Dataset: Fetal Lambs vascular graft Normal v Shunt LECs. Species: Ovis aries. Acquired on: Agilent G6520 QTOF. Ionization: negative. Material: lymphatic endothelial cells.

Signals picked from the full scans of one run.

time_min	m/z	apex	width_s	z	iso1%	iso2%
21.49	233.040	9.0e2	8	-	-	-
21.51	254.903	1.6e3	20	-	-	-
21.51	370.870	1.3e3	48	-	-	-
21.51	234.921	1.2e3	42	-	-	-
21.56	243.968	1.0e3	18	-	-	-
21.57	476.840	1.6e3	86	-	-	-
21.57	300.990	1.1e3	27	-	-	-
21.57	358.880	1.0e3	6	-	-	-
21.57	199.170	9.4e2	39	-	-	-
21.59	440.860	1.5e3	65	-	-	-
21.59	256.236	1.2e3	17	-	-	-
21.59	191.011	1.0e3	37	-	-	-
21.59	318.510	1.0e3	8	-	-	-
21.59	416.804	9.7e2	25	-	-	-
21.61	605.993	1.5e3	16	-	-	-
21.61	311.169	9.0e2	53	-	-	-
21.66	254.901	2.1e3	74	-	-	-
21.66	276.946	1.4e3	108	-	-	-
21.66	424.835	9.1e2	33	-	-	-
21.67	264.036	9.5e2	22	-	-	-
21.69	476.837	1.6e3	16	-	-	-
21.69	193.026	1.5e3	8	-	-	-
21.69	282.251	1.3e3	92	-	-	-
21.69	248.970	1.3e3	7	1	28	-
21.69	434.871	1.0e3	39	-	-	-
21.71	252.904	1.2e3	13	-	-	-
21.71	256.234	9.0e2	12	-	-	-
21.72	194.882	1.9e3	15	-	-	-
21.74	535.807	1.3e3	63	-	-	-
21.76	414.857	1.9e3	30	-	-	-
21.76	256.901	1.0e3	17	-	-	-
21.79	412.832	1.9e3	10	-	-	-
21.79	192.993	1.7e3	17	-	-	-
21.79	410.854	1.5e3	119	-	-	-
21.82	251.015	1.0e3	10	-	-	-
21.82	457.830	9.5e2	16	-	-	-
21.82	205.013	8.8e2	13	-	-	-
21.84	192.885	1.5e3	20	-	-	-
21.86	412.828	2.3e3	42	-	-	-
21.87	518.848	1.3e3	20	-	-	-
21.89	196.880	1.6e3	11	-	-	-
21.89	338.982	1.5e3	20	-	-	-
21.91	235.034	2.2e3	7	-	-	-
21.91	141.015	1.4e3	24	-	-	-
21.91	161.005	1.1e3	19	-	-	-
21.92	605.997	1.9e3	129	-	-	-
21.92	176.928	1.6e3	6	-	-	-
21.94	473.843	1.5e3	34	-	-	-
21.94	236.993	1.2e3	40	-	-	-
21.96	234.919	1.3e3	24	-	-	-
21.97	414.854	1.8e3	17	-	-	-
21.97	274.881	1.3e3	43	-	-	-
21.99	293.888	8.9e2	18	-	-	-
22.01	233.924	1.1e3	36	-	-	-
22.01	300.994	9.9e2	18	-	-	-
22.02	294.889	1.1e3	32	-	-	-
22.04	256.898	1.4e3	131	-	-	-
22.06	807.984	1.2e3	14	-	-	-
22.06	234.923	1.1e3	22	-	-	-
22.06	218.922	1.1e3	13	-	-	-
22.06	518.858	1.1e3	8	-	-	-
22.07	370.867	1.4e3	7	1	30	-
22.07	198.997	1.0e3	23	-	-	-
22.07	198.953	9.2e2	8	-	-	-
22.09	436.859	1.8e3	122	-	-	-
22.09	278.943	1.6e3	181	-	-	-
22.09	300.988	1.0e3	22	-	-	-
22.11	166.021	1.0e3	12	-	-	-
22.12	216.921	1.4e3	12	-	-	-
22.12	257.921	9.8e2	6	-	-	-
22.14	236.994	1.0e3	18	-	-	-
22.14	264.035	8.8e2	6	-	-	-
22.16	1031.014	9.3e2	66	-	-	-
22.17	171.138	1.2e3	71	-	-	-
22.17	251.017	8.8e2	14	-	-	-
22.21	252.904	1.4e3	54	-	-	-
22.21	243.967	9.5e2	25	-	-	-
22.21	543.953	9.4e2	36	-	-	-
22.22	216.923	1.5e3	140	-	-	-
22.24	412.832	1.9e3	8	-	-	-
22.24	192.993	1.8e3	32	-	-	-
22.24	311.456	1.2e3	18	-	-	-
22.24	172.829	1.1e3	14	-	-	-
22.24	280.942	9.3e2	12	-	-	-
22.27	406.862	1.1e3	29	-	-	-
22.27	233.039	8.9e2	9	-	-	-
22.29	414.860	2.1e3	27	-	-	-
22.29	176.928	1.1e3	23	-	-	-
22.29	294.888	1.0e3	7	-	-	-
22.29	205.015	1.0e3	14	-	-	-
22.31	193.028	1.6e3	31	-	-	-
22.31	196.884	1.5e3	6	-	-	-
22.31	254.957	9.4e2	4	-	-	-
22.32	338.983	1.9e3	62	-	-	-
22.32	434.872	1.1e3	13	-	-	-
22.32	166.020	1.1e3	16	-	-	-
22.32	256.236	1.0e3	42	-	-	-
22.32	122.970	1.0e3	8	-	-	-
22.34	186.974	1.2e3	115	-	-	-
22.36	521.979	9.6e2	42	-	-	-
22.36	311.167	9.4e2	36	-	-	-
22.36	318.511	9.4e2	16	-	-	-
22.39	234.919	1.3e3	39	-	-	-
22.39	209.007	9.0e2	16	-	-	-
22.41	440.859	1.5e3	8	-	-	-
22.41	257.923	1.1e3	31	-	-	-
22.42	433.295	1.5e3	42	1	33	-
22.44	638.033	1.1e3	7	-	-	-
22.46	233.923	1.2e3	30	-	-	-
22.46	186.976	1.1e3	19	-	-	-
22.46	264.037	1.0e3	14	-	-	-
22.46	236.998	9.6e2	9	-	-	-
22.47	691.973	1.3e3	81	-	-	-
22.47	410.850	1.2e3	5	-	-	-
22.49	274.880	1.6e3	31	3	29	-
22.49	218.924	1.1e3	27	-	-	-
22.49	430.839	9.5e2	24	-	-	-
22.51	354.850	9.9e2	55	-	-	-
22.52	436.859	1.9e3	66	-	-	-
22.52	176.972	1.7e3	97	-	-	-
22.52	251.017	1.1e3	32	-	-	-
22.54	276.948	1.2e3	6	-	-	-
22.54	199.169	1.1e3	46	-	-	-
22.54	209.004	9.9e2	38	-	-	-
22.56	198.997	1.1e3	6	-	-	-
22.56	462.899	1.0e3	9	-	-	-
22.56	294.891	9.1e2	13	-	-	-
22.56	413.850	8.8e2	18	-	-	-
22.57	552.819	1.1e3	13	-	-	-
22.57	442.015	1.1e3	93	-	-	-
22.57	536.806	1.0e3	75	-	-	-
22.59	410.857	1.4e3	4	-	-	-
22.59	141.015	1.2e3	9	-	-	-
22.59	458.826	1.0e3	27	-	-	-
22.61	205.014	1.0e3	10	-	-	-
22.62	318.894	9.4e2	22	-	-	-
22.62	218.928	9.1e2	12	-	-	-
22.69	552.816	9.8e2	18	1	58	-
22.72	265.033	1.3e3	71	-	-	-
22.72	460.898	1.1e3	50	-	-	-
22.72	172.830	9.5e2	37	-	-	-
22.72	161.005	9.1e2	62	-	-	-
22.74	473.846	1.9e3	53	-	-	-
22.76	223.021	1.3e3	92	-	-	-
22.76	496.873	8.9e2	10	-	-	-
22.77	294.891	1.0e3	17	-	-	-
22.77	259.919	8.8e2	17	-	-	-
22.79	194.881	1.8e3	16	-	-	-
22.79	236.995	1.3e3	17	-	-	-
22.79	138.939	1.0e3	51	-	-	-
22.79	498.876	1.0e3	67	-	-	-
22.79	416.808	9.3e2	8	-	-	-
22.79	291.196	8.8e2	12	-	-	-
22.81	638.032	1.1e3	24	-	-	-
22.81	254.951	1.0e3	8	-	-	-
22.82	192.994	2.2e3	13	-	-	-
22.82	300.989	1.0e3	20	-	-	-
22.84	252.903	1.3e3	14	-	-	-
22.84	198.994	1.2e3	10	-	-	-
22.84	196.886	1.1e3	8	-	-	-
22.84	257.925	1.0e3	13	-	-	-
22.84	434.871	1.0e3	8	-	-	-
22.84	354.856	9.2e2	12	-	-	-
22.86	166.022	8.8e2	17	-	-	-
22.89	137.936	1.0e3	30	-	-	-
22.89	396.217	1.0e3	92	1	40	-
22.89	638.026	9.7e2	14	-	-	-
22.89	443.254	9.5e2	39	-	-	-
22.89	434.881	9.4e2	7	-	-	-
22.91	500.852	1.1e3	63	-	-	-
22.91	257.922	1.0e3	12	-	-	-
22.91	413.847	9.5e2	16	-	-	-
22.92	205.011	9.0e2	8	-	-	-
22.94	278.946	1.6e3	7	-	-	-
22.96	439.862	9.3e2	19	-	-	-
22.96	416.873	9.2e2	10	-	-	-
22.97	192.883	1.9e3	105	-	-	-
22.97	134.965	1.8e3	80	-	-	-
22.97	274.883	1.2e3	17	-	-	-
22.97	250.019	8.7e2	17	-	-	-
22.99	335.901	2.4e3	70	-	-	-
22.99	223.021	1.5e3	13	-	-	-
22.99	212.938	1.3e3	48	-	-	-
22.99	579.814	9.6e2	64	-	-	-
23.01	176.972	2.0e3	51	-	-	-
23.02	882.994	9.1e2	20	-	-	-
23.02	158.959	8.9e2	7	-	-	-
23.04	192.994	1.6e3	12	-	-	-
23.04	216.924	1.3e3	19	-	-	-
23.04	171.137	1.3e3	12	-	-	-
23.04	318.895	1.1e3	7	-	-	-
23.04	433.292	1.0e3	8	-	-	-
23.04	517.847	1.0e3	6	-	-	-
23.04	519.848	9.0e2	39	-	-	-
23.06	156.948	1.9e3	16	-	-	-
23.06	198.996	1.5e3	10	-	-	-
23.06	408.860	1.4e3	162	-	-	-
23.07	234.922	1.4e3	19	-	-	-
23.09	186.974	1.6e3	52	-	-	-
23.09	338.984	1.2e3	8	-	-	-
